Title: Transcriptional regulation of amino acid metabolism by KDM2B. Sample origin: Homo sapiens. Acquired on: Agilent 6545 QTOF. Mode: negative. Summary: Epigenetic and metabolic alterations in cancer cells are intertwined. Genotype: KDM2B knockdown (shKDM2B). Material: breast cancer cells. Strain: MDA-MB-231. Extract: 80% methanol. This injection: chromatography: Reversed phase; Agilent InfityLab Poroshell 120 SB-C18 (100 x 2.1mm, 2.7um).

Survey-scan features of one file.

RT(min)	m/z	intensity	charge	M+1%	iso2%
17.74	173.023	9.6e4	-	-	-
17.74	565.012	3.4e4	-	-	-
17.75	341.270	8.4e4	-	-	-
17.75	497.025	4.6e4	-	-	-
17.75	397.012	3.9e4	-	-	-
17.75	503.015	3.8e4	-	-	-
17.75	154.991	3.4e4	-	-	-
17.77	207.017	8.8e4	-	-	-
17.77	347.034	3.8e4	-	-	-
17.78	435.211	1.5e5	1	31	-
17.78	161.023	4.7e4	-	-	-
17.80	164.835	1.2e5	-	-	-
17.80	395.014	3.8e4	-	-	-
17.80	579.029	3.4e4	-	-	-
17.81	307.195	4.6e4	-	-	-
17.81	201.022	3.6e4	-	-	-
17.82	419.301	6.0e4	-	-	-
17.84	451.038	5.8e4	-	-	-
17.84	137.023	4.1e4	-	-	-
17.84	583.041	3.8e4	-	-	-
17.85	303.008	4.6e4	-	-	-
17.85	363.008	3.4e4	-	-	-
17.86	475.021	4.0e4	-	-	-
17.86	493.012	3.8e4	-	-	-
17.86	531.008	3.4e4	-	-	-
17.87	417.342	1.2e5	-	-	-
17.87	547.021	4.2e4	-	-	-
17.87	485.005	3.7e4	-	-	-
17.87	445.012	3.6e4	-	-	-
17.88	215.009	4.4e4	-	-	-
17.89	180.899	9.0e4	-	-	-
17.89	283.022	4.3e4	-	-	-
17.89	253.010	4.0e4	-	-	-
17.89	172.867	3.3e4	-	-	-
17.90	349.205	3.7e4	-	-	-
17.90	427.021	3.5e4	-	-	-
17.93	451.002	4.2e4	-	-	-
17.93	509.024	3.5e4	-	-	-
17.94	449.006	3.8e4	-	-	-
17.95	391.253	1.4e5	1	23	-
17.95	537.385	9.8e4	-	-	-
17.95	269.212	4.1e4	-	-	-
17.96	343.249	4.1e4	-	-	-
17.98	180.972	7.9e4	-	-	-
17.98	629.025	3.6e4	-	-	-
17.98	371.015	5.3e4	-	-	-
17.98	490.366	4.4e4	-	-	-
17.98	613.364	4.1e4	-	-	-
18.00	551.403	4.4e4	-	-	-
18.00	331.002	3.9e4	-	-	-
18.00	393.018	3.7e4	-	-	-
18.00	403.002	3.5e4	-	-	-
18.00	507.028	3.5e4	-	-	-
18.01	367.265	7.2e4	1	33	-
18.01	483.008	5.8e4	-	-	-
18.01	509.333	3.9e4	1	41	-
18.02	489.362	1.4e5	-	-	-
18.02	431.319	8.5e4	-	-	-
18.02	447.027	5.6e4	-	-	-
18.02	449.024	3.5e4	-	-	-
18.03	399.276	2.0e5	1	29	-
18.03	550.404	1.7e5	-	-	-
18.03	403.021	4.3e4	-	-	-
18.04	116.999	1.3e5	-	-	-
18.05	385.315	9.7e4	-	-	-
18.05	363.028	4.2e4	-	-	-
18.05	449.006	3.9e4	-	-	-
18.06	285.244	1.9e5	1	21	-
18.06	303.056	5.1e4	-	-	-
18.06	341.270	3.8e4	-	-	-
18.07	136.908	4.3e4	-	-	-
18.09	180.899	9.3e4	-	-	-
18.09	501.037	4.5e4	-	-	-
18.10	291.007	2.0e5	-	-	-
18.10	301.012	7.0e4	-	-	-
18.10	401.310	6.2e4	-	-	-
18.10	417.001	4.7e4	-	-	-
18.10	459.379	4.6e4	-	-	-
18.10	445.011	3.4e4	-	-	-
18.10	533.007	3.3e4	-	-	-
18.11	525.358	5.3e4	-	-	-
18.11	613.364	4.7e4	-	-	-
18.11	451.038	4.6e4	-	-	-
18.11	627.379	4.4e4	-	-	-
18.11	376.985	3.8e4	-	-	-
18.13	357.265	4.8e4	-	-	-
18.13	449.024	4.1e4	-	-	-
18.14	355.286	5.2e4	1	24	-
18.14	303.008	3.9e4	-	-	-
18.15	197.807	2.7e5	-	-	-
18.15	102.955	2.1e5	-	-	-
18.15	195.810	2.0e5	-	-	-
18.15	199.804	1.2e5	-	-	-
18.15	223.848	5.8e4	-	-	-
18.15	205.839	4.7e4	-	-	-
18.15	229.882	3.7e4	-	-	-
18.17	381.231	1.4e5	1	24	-
18.17	115.013	3.8e4	-	-	-
18.17	397.332	3.4e4	-	-	-
18.17	345.061	3.3e4	-	-	-
18.18	411.009	4.2e4	-	-	-
18.18	533.042	3.6e4	-	-	-
18.18	545.025	3.4e4	-	-	-
18.19	117.018	1.6e5	-	-	-
18.19	327.254	8.3e4	1	23	-
18.19	538.386	3.8e4	-	-	-
18.20	585.435	4.7e4	-	-	-
18.20	527.034	3.4e4	-	-	-
18.21	353.004	5.5e4	-	-	-
18.21	367.246	4.9e4	-	-	-
18.21	459.009	3.6e4	-	-	-
18.22	614.429	4.6e4	-	-	-
18.24	152.996	6.4e4	-	-	-
18.25	313.012	3.6e4	-	-	-
18.25	499.021	3.4e4	-	-	-
18.26	291.007	2.2e5	-	-	-
18.26	501.415	1.2e5	1	35	-
18.26	337.029	9.5e4	-	-	-
18.26	315.027	5.7e4	-	-	-
18.26	612.431	5.0e4	-	-	-
18.26	570.423	4.6e4	-	-	-
18.26	495.029	4.4e4	-	-	-
18.26	445.031	3.9e4	-	-	-
18.26	486.291	3.7e4	-	-	-
18.26	487.287	3.6e4	-	-	-
18.26	418.344	3.5e4	-	-	-
18.27	491.387	9.3e4	1	26	37
18.27	443.280	7.9e4	1	24	-
18.27	191.860	5.8e4	-	-	-
18.27	613.429	5.8e4	-	-	-
18.27	193.857	5.7e4	-	-	-
18.27	429.195	5.1e4	1	25	53
18.27	279.048	4.7e4	-	-	-
18.27	200.997	4.0e4	-	-	-
18.27	126.880	3.9e4	-	-	-
18.27	453.018	3.8e4	-	-	-
18.27	656.439	3.5e4	-	-	-
18.27	405.264	3.5e4	-	-	-
18.27	565.012	3.4e4	-	-	-
18.27	445.353	3.4e4	-	-	-
18.27	472.312	3.3e4	-	-	-
18.28	329.269	7.6e4	1	21	-
18.28	299.016	7.3e4	-	-	-
18.28	115.919	6.9e4	-	-	-
18.28	571.419	5.8e4	-	-	-
18.28	421.012	4.5e4	-	-	-
18.28	397.030	3.9e4	-	-	-
18.29	442.284	4.8e4	-	-	-
18.30	345.282	6.9e4	-	-	-
18.30	415.021	6.0e4	-	-	-
18.30	331.022	5.7e4	-	-	-
18.30	584.439	4.2e4	-	-	-
18.30	324.993	3.5e4	-	-	-
18.30	182.896	3.3e4	-	-	-
18.31	433.011	6.4e4	-	-	-
18.31	485.005	3.5e4	-	-	-
18.31	376.986	3.4e4	-	-	-
18.33	469.029	6.9e4	-	-	-
18.33	283.000	4.6e4	-	-	-
18.33	529.031	3.8e4	-	-	-
18.33	615.426	3.6e4	1	40	-
18.34	425.258	6.4e4	-	-	-
18.34	385.011	5.0e4	-	-	-
18.35	351.009	9.3e4	-	-	-
18.35	461.006	4.0e4	-	-	-
18.39	323.014	1.5e5	-	-	-
18.39	185.006	6.3e4	-	-	-
18.39	440.998	5.3e4	-	-	-
18.39	481.013	4.3e4	-	-	-
18.39	499.004	3.5e4	-	-	-
18.41	209.003	2.3e5	-	-	-
18.41	373.011	1.4e5	-	-	-
18.41	303.056	5.0e4	-	-	-
18.41	403.002	4.0e4	-	-	-
18.41	551.033	3.9e4	-	-	-
18.42	463.022	5.1e4	-	-	-
18.42	449.024	4.2e4	-	-	-
18.43	170.986	7.2e4	-	-	-
18.43	419.033	6.2e4	-	-	-
18.43	451.003	5.1e4	-	-	-
18.43	257.006	5.1e4	-	-	-
18.44	223.020	1.4e5	-	-	-
18.44	501.036	4.2e4	-	-	-
18.44	471.008	3.8e4	-	-	-
18.44	374.990	3.6e4	-	-	-
18.44	477.038	3.4e4	-	-	-
18.45	381.018	6.2e4	-	-	-
18.45	429.036	4.3e4	-	-	-
18.47	413.025	5.2e4	-	-	-
18.49	326.989	8.0e4	-	-	-
18.49	449.006	4.8e4	-	-	-
18.49	253.010	4.4e4	-	-	-
18.50	241.010	2.5e5	-	-	-
18.50	146.030	9.2e4	-	-	-
18.50	286.997	8.2e4	-	-	-
18.50	252.995	5.6e4	-	-	-
18.51	269.006	6.4e4	-	-	-
18.51	431.016	5.4e4	-	-	-
18.51	215.009	4.8e4	-	-	-
18.51	443.015	4.5e4	-	-	-
